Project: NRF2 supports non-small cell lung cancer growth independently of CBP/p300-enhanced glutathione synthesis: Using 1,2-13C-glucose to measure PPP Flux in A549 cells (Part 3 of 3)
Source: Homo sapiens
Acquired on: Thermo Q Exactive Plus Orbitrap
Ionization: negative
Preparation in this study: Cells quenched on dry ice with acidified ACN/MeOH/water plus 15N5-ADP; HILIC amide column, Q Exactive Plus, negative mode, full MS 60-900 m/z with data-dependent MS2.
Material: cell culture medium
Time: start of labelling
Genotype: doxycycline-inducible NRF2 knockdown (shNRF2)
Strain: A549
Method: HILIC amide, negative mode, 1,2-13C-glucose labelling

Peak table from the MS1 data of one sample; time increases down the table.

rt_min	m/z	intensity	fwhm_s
7.15	365.556	6.3e4	10
7.16	116.923	8.9e4	10
7.16	172.950	8.7e4	11
7.16	169.876	7.4e4	3
7.16	96.968	8.5e5	1
7.16	142.019	2.9e5	4
7.16	60.019	2.1e5	2
7.16	165.021	6.9e4	14
7.17	117.928	1.2e6	2
7.19	125.899	1.7e5	3
7.19	96.968	8.9e5	5
7.19	116.933	3.6e5	4
7.19	383.066	7.1e4	10
7.20	60.019	2.1e5	2
7.20	172.883	7.4e4	7
7.20	211.170	6.2e4	33
7.21	136.990	5.2e5	21
7.21	142.019	2.9e5	7
7.21	175.953	6.7e4	15
7.21	76.969	1.3e5	15
7.22	61.019	1.5e5	4
7.23	125.899	1.5e5	2
7.24	173.030	7.6e4	8
7.24	217.011	1.3e5	3
7.24	169.876	1.1e5	7
7.25	137.026	8.4e4	5
7.26	125.899	2.0e5	2
7.26	218.963	7.2e4	11
7.27	116.968	8.7e4	5
7.27	154.940	8.3e4	2
7.27	172.950	7.4e4	3
7.28	155.063	1.1e5	8
7.28	61.032	6.5e4	13
7.29	201.076	6.6e4	23
7.30	217.011	1.2e5	3
7.31	125.899	1.9e5	5
7.31	269.103	6.5e4	6
7.31	117.928	1.1e6	3
7.31	116.923	8.1e4	6
7.33	110.024	6.3e4	36
7.35	243.034	6.9e4	6
7.36	114.935	8.3e5	39
7.36	142.019	2.4e5	6
7.36	116.933	3.9e5	14
7.36	169.876	1.3e5	5
7.37	383.317	6.2e4	6
7.37	154.938	1.1e5	9
7.38	137.026	9.7e4	20
7.38	102.055	6.4e4	50
7.39	116.923	8.0e4	8
7.39	197.997	7.9e4	8
7.39	169.876	8.1e4	2
7.39	165.021	6.4e4	1
7.40	96.968	8.0e5	1
7.40	172.883	7.5e4	9
7.42	123.901	5.2e5	5
7.42	96.968	7.9e5	3
7.43	136.990	5.5e5	9
7.43	76.969	1.2e5	6
7.43	125.899	1.8e5	9
7.43	116.969	9.0e4	4
7.44	114.935	8.2e5	4
7.44	155.064	1.2e5	3
7.46	172.951	6.3e4	3
7.47	243.033	1.1e5	2
7.48	96.968	7.5e5	2
7.48	116.923	1.0e5	2
7.48	172.949	8.9e4	19
7.49	155.063	1.1e5	5
7.49	116.968	8.8e4	6
7.50	173.031	7.2e4	9
7.50	433.955	6.5e4	19
7.51	96.968	7.8e5	2
7.51	169.876	1.0e5	11
7.51	165.021	6.3e4	6
7.51	142.019	2.9e5	7
7.51	76.969	1.3e5	4
7.51	175.060	6.4e4	13
7.52	172.884	7.4e4	7
7.52	123.901	5.3e5	10
7.53	116.933	4.3e5	5
7.54	96.968	8.1e5	2
7.54	125.899	2.0e5	5
7.54	60.001	1.4e5	4
7.56	377.397	9.1e4	2
7.56	155.064	1.1e5	2
7.56	116.968	8.4e4	3
7.56	173.031	7.1e4	3
7.56	268.094	7.0e4	32
7.56	155.009	6.2e4	5
7.57	142.019	2.5e5	5
7.58	125.899	1.7e5	6
7.58	116.887	9.8e4	3
7.59	96.968	7.3e5	3
7.59	383.317	7.1e4	5
7.60	282.545	6.3e4	4
7.61	96.968	7.4e5	2
7.61	116.933	4.2e5	6
7.61	383.066	7.9e4	4
7.62	134.046	5.3e5	14
7.62	155.063	1.1e5	8
7.62	116.968	9.7e4	8
7.62	76.969	1.4e5	6
7.62	169.877	9.3e4	7
7.62	173.030	7.4e4	7
7.64	76.969	1.4e5	3
7.64	383.318	7.2e4	2
7.65	96.968	7.8e5	2
7.66	123.901	5.6e5	2
7.66	142.019	2.8e5	5
7.66	154.938	1.1e5	7
7.66	116.933	4.2e5	2
7.66	172.883	7.6e4	8
7.67	60.019	2.5e5	5
7.67	165.021	7.8e4	5
7.67	197.997	7.3e4	9
7.67	62.003	2.6e5	8
7.67	116.924	7.0e4	4
7.68	96.968	7.2e5	3
7.69	142.019	2.6e5	4
7.69	125.899	2.2e5	7
7.69	60.019	2.0e5	2
7.69	123.901	5.0e5	1
7.69	154.995	1.2e5	21
7.70	136.990	5.8e5	25
7.70	168.066	6.8e4	11
7.70	116.933	4.1e5	2
7.72	125.899	2.1e5	2
7.72	449.160	6.5e4	9
7.73	96.968	7.0e5	2
7.73	169.876	1.0e5	3
7.74	125.899	2.0e5	3
7.74	137.026	9.9e4	19
7.74	63.991	1.8e5	118
7.74	138.987	6.4e4	1
7.75	116.923	9.3e4	13
7.76	116.933	5.0e5	6
7.76	116.968	1.1e5	5
7.76	173.031	7.2e4	5
7.77	116.923	8.9e4	4
7.77	172.949	8.3e4	23
7.77	352.858	6.8e4	42
7.78	172.951	6.3e4	6
7.78	154.940	9.8e4	2
7.78	116.888	8.0e4	2
7.79	123.901	6.3e5	7
7.79	125.899	2.2e5	3
7.79	76.969	1.3e5	7
7.79	173.030	7.1e4	4
7.80	96.968	7.6e5	4
7.80	155.063	1.2e5	9
7.80	116.968	9.2e4	4
7.81	114.935	9.8e5	23
7.82	125.899	2.1e5	2
7.82	169.876	9.1e4	2
7.83	239.201	6.3e4	6
7.84	142.019	2.4e5	7
7.85	125.899	1.9e5	3
7.85	205.867	6.8e4	24
7.85	116.933	4.8e5	4
7.86	96.968	7.2e5	7
7.86	123.901	5.8e5	3
7.87	62.003	2.5e5	3
7.89	60.019	2.2e5	2
7.92	116.923	8.9e4	6
7.93	114.935	1.0e6	6
7.93	137.026	8.6e4	3
7.94	125.899	1.9e5	6
7.94	76.969	1.1e5	7
7.96	243.033	6.7e4	11
7.96	211.170	6.7e4	3
7.97	134.046	5.4e5	9
